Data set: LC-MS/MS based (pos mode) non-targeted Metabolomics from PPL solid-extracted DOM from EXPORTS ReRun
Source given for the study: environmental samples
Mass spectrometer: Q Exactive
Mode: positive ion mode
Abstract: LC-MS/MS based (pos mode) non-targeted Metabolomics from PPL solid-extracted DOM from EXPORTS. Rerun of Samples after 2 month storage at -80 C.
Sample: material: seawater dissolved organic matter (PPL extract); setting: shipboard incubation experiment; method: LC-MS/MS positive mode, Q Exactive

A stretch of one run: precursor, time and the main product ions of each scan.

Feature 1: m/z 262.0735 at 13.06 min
strong (over 15%)	234.079, 262.074
weak (up to 15%)	52.031, 64.031, 79.042, 103.042, 104.026, 108.037, 137.939, 149.047, 164.053, 205.077, 206.083

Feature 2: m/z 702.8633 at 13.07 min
strong (over 15%)	90.977, 158.964, 218.112, 226.951
weak (up to 15%)	72.063, 129.987, 226.977, 303.334, 310.956, 312.385, 362.921, 371.165, 568.470

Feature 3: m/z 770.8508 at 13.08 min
strong (over 15%)	90.977, 158.964, 226.951
weak (up to 15%)	70.094, 129.987, 362.927, 371.157, 473.938, 646.810

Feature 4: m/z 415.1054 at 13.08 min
strong (over 15%)	73.047, 91.058, 217.087, 344.976, 357.147
weak (up to 15%)	75.027, 80.949, 82.945, 90.977, 114.074, 303.342, 326.967, 344.928, 367.993

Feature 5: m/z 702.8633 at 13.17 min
strong (over 15%)	90.977, 158.964, 226.951
weak (up to 15%)	129.988, 254.250, 303.342, 333.047, 362.926, 371.163, 390.033, 469.032

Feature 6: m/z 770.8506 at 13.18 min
strong (over 15%)	90.977, 158.964, 226.951
weak (up to 15%)	56.893, 80.949, 129.988, 303.318, 362.925, 371.162, 729.415

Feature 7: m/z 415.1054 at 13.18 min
strong (over 15%)	80.948, 82.945, 357.147
weak (up to 15%)	90.977, 147.164, 183.184, 218.918, 316.119, 344.977

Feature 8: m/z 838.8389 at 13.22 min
strong (over 15%)	90.977, 158.964, 226.952, 362.926
weak (up to 15%)	74.097, 86.086, 130.894, 212.995, 241.246, 371.159, 398.841, 444.802

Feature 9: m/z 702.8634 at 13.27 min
strong (over 15%)	90.977, 158.964, 218.102, 226.951
weak (up to 15%)	68.931, 74.015, 80.948, 89.060, 160.181, 192.173, 303.337, 362.925, 371.161

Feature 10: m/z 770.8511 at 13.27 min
strong (over 15%)	90.977, 158.964, 226.951
weak (up to 15%)	53.987, 80.949, 129.987, 151.920, 171.942, 210.185, 227.213, 304.970, 316.202, 362.925, 371.162

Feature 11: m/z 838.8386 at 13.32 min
strong (over 15%)	90.977, 158.964, 226.951, 362.926
weak (up to 15%)	80.948, 244.269, 257.896, 294.939, 371.161, 430.909

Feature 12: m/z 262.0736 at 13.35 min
strong (over 15%)	234.078, 262.074
weak (up to 15%)	52.031, 63.889, 64.031, 103.042, 149.048, 176.085, 205.077, 212.143, 218.079

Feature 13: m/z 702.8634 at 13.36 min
strong (over 15%)	90.977, 158.964, 218.107, 226.951
weak (up to 15%)	80.948, 89.060, 103.039, 129.988, 253.725, 303.339, 362.926, 371.161, 473.281

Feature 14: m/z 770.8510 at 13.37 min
strong (over 15%)	90.977, 158.964, 218.248, 226.951
weak (up to 15%)	71.963, 105.064, 129.988, 218.221, 263.119, 265.964, 303.343, 362.925, 371.162, 404.166, 527.550, 738.094

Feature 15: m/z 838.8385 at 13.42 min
strong (over 15%)	90.977, 158.964, 226.951
weak (up to 15%)	74.096, 76.994, 96.958, 119.946, 158.952, 226.927, 258.798, 294.940, 362.924, 371.161, 430.915, 771.145

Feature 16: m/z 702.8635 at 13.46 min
strong (over 15%)	90.977, 158.964, 226.952
weak (up to 15%)	57.919, 89.060, 109.065, 129.987, 156.841, 226.977, 272.797, 294.939, 303.314, 303.346, 362.926, 371.161, 476.187

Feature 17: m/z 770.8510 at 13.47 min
strong (over 15%)	90.977, 158.964, 226.951
weak (up to 15%)	186.031, 324.103, 362.925, 371.163, 409.961, 733.025

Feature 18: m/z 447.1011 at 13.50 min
strong (over 15%)	142.939, 311.127
weak (up to 15%)	90.977, 106.951, 326.357

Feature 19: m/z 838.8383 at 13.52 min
strong (over 15%)	90.977, 158.964, 226.951, 362.925
weak (up to 15%)	149.092, 195.973, 394.096, 669.684

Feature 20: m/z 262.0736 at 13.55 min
strong (over 15%)	234.079, 262.074
weak (up to 15%)	88.964, 103.042, 104.026, 118.838, 126.126, 217.117, 217.142

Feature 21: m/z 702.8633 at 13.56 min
strong (over 15%)	90.977, 158.964, 226.952
weak (up to 15%)	51.999, 55.946, 129.987, 218.097, 218.123, 303.332, 335.685, 362.926, 371.160, 615.124

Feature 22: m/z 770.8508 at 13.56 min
strong (over 15%)	90.977, 158.964, 226.951
weak (up to 15%)	111.057, 226.927, 362.925, 371.162, 591.377, 693.240

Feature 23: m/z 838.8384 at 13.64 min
strong (over 15%)	90.977, 158.964, 220.872, 226.951, 362.925
weak (up to 15%)	97.128, 129.988, 211.929, 226.927, 371.164, 430.914, 451.753, 451.821, 457.004, 459.678, 522.722, 725.183

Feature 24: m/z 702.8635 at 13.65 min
strong (over 15%)	90.977, 158.964, 226.951
weak (up to 15%)	80.948, 89.060, 129.988, 144.817, 156.174, 168.198, 181.044, 257.040, 303.336, 362.925, 371.162, 454.960

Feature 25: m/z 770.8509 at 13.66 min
strong (over 15%)	90.977, 158.964, 226.951
weak (up to 15%)	129.988, 131.106, 207.153, 218.099, 218.126, 265.961, 362.922, 371.161, 466.858

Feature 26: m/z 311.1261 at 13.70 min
strong (over 15%)	142.939, 217.004, 311.126
weak (up to 15%)	71.105, 142.967, 184.888, 216.979, 303.316, 303.351

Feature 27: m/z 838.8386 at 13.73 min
strong (over 15%)	90.977, 158.964, 226.952, 362.924
weak (up to 15%)	129.988, 130.884, 212.790, 224.053, 226.977, 282.093, 290.830, 371.162, 430.912, 600.007, 752.288, 800.315

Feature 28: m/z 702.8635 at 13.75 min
strong (over 15%)	90.977, 158.964, 226.951
weak (up to 15%)	72.072, 80.078, 129.987, 156.175, 157.178, 273.060, 294.941, 303.324, 362.925, 371.162, 443.786, 507.801

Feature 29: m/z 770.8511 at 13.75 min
strong (over 15%)	90.977, 158.964, 226.951
weak (up to 15%)	129.987, 200.223, 226.977, 294.937, 362.927, 383.261, 403.193, 704.290

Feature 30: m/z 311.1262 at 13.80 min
strong (over 15%)	142.939, 217.821, 311.126
weak (up to 15%)	51.000, 89.093, 184.888, 217.849, 277.776, 303.338

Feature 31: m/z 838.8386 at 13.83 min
strong (over 15%)	90.977, 158.964, 226.951, 362.927
weak (up to 15%)	59.907, 129.988, 224.056, 242.253, 294.936, 371.164, 372.660, 430.910, 517.273

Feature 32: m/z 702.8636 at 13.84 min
strong (over 15%)	90.977, 158.964, 226.952
weak (up to 15%)	72.040, 72.923, 89.060, 100.078, 129.988, 156.175, 157.179, 226.977, 303.317, 303.349, 362.928, 371.160, 658.202

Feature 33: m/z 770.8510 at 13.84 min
strong (over 15%)	90.977, 158.964, 226.952
weak (up to 15%)	84.912, 303.323, 332.241, 348.164, 362.924, 371.162, 410.070

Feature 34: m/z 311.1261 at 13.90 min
strong (over 15%)	142.939, 311.126
weak (up to 15%)	51.044, 91.947, 112.153, 184.888, 303.308, 303.342

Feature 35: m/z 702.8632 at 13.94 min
strong (over 15%)	90.977, 158.964, 226.951
weak (up to 15%)	80.949, 129.988, 139.158, 156.175, 226.977, 294.939, 303.342, 362.926, 371.161

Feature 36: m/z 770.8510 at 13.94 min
strong (over 15%)	90.977, 158.964, 226.951
weak (up to 15%)	80.948, 98.991, 108.098, 129.986, 200.183, 221.122, 226.927, 362.926

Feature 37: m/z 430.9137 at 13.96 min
strong (over 15%)	90.977, 158.964, 226.951, 403.200, 426.215
weak (up to 15%)	80.948, 82.945, 349.172, 352.864, 371.162, 383.173, 385.186, 401.182

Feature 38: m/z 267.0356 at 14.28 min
strong (over 15%)	51.941, 66.899, 67.096, 67.936, 68.943, 73.048, 91.058, 203.881, 219.877, 229.001, 239.175, 252.984, 261.887

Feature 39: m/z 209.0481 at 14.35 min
strong (over 15%)	125.082, 155.975, 192.980, 203.882, 203.939, 207.032, 209.047
weak (up to 15%)	67.935, 73.047, 87.947, 111.067, 124.162, 167.055, 193.017, 194.996

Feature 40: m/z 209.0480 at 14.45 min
strong (over 15%)	68.050, 73.047, 125.082, 167.056, 185.928, 193.016, 194.998, 203.938, 207.033, 209.047
weak (up to 15%)	57.071, 111.068, 117.960, 191.000, 192.981, 203.880
